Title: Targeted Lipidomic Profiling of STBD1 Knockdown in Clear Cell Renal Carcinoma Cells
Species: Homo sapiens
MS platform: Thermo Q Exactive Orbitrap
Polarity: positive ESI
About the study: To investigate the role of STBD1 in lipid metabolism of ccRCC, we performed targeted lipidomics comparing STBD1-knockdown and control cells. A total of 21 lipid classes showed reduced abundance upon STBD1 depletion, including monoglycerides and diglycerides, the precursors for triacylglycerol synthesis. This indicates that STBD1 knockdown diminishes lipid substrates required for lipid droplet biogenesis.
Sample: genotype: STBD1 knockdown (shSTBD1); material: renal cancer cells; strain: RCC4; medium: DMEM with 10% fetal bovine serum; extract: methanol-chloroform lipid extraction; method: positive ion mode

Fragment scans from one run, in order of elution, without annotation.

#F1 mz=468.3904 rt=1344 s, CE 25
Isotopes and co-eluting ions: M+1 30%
89.0602;1.00
133.0860;0.68
215.9969;0.58
426.3723;0.56
94.1171;0.54

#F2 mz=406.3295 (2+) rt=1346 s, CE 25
406.3300;1.00
97.4790;0.42
97.4846;0.40
644.7064;0.37
99.0447;0.37
196.4278;0.35
360.3252;0.34
229.7467;0.34
472.3143;0.33
575.1141;0.31
352.7660;0.31
117.8544;0.27
199.1714;0.27
166.1810;0.26

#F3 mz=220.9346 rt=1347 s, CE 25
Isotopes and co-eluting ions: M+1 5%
90.9773;1.00
83.8802;0.07
203.1792;0.06

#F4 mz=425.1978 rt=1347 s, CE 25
88.1129;1.00
220.9354;0.58
90.9774;0.44
403.4168;0.28
128.8911;0.26
82.9865;0.25

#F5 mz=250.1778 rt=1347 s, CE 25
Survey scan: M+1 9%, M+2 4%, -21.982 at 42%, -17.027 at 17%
250.1777;1.00
139.9468;0.09
213.1161;0.08
181.1993;0.07
124.9522;0.07
167.2164;0.07

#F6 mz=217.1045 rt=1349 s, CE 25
217.1049;1.00
80.9485;0.19
143.0701;0.10

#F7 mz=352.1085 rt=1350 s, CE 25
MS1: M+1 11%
102.1283;1.00
97.4805;0.04
89.1407;0.03
141.7204;0.03
97.4859;0.02
135.5608;0.02

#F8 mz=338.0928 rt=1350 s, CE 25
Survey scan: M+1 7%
88.1128;1.00
272.2268;0.07

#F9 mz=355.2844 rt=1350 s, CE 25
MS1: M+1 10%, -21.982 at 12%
355.2823;1.00
332.9188;0.36
340.1303;0.36
196.8142;0.29

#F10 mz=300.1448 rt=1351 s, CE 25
300.1451;1.00
101.1932;0.06
245.9069;0.06
112.2404;0.06
99.3660;0.05
102.1706;0.05

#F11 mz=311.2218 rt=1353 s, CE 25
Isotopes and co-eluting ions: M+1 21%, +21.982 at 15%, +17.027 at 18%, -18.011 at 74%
275.2018;1.00
290.1335;0.94
96.9767;0.90
115.8607;0.89
254.7185;0.87
200.9966;0.76

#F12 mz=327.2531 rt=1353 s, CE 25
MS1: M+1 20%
327.2520;1.00
89.0603;0.73
127.1119;0.62
81.0706;0.49
92.8626;0.40
130.8538;0.39
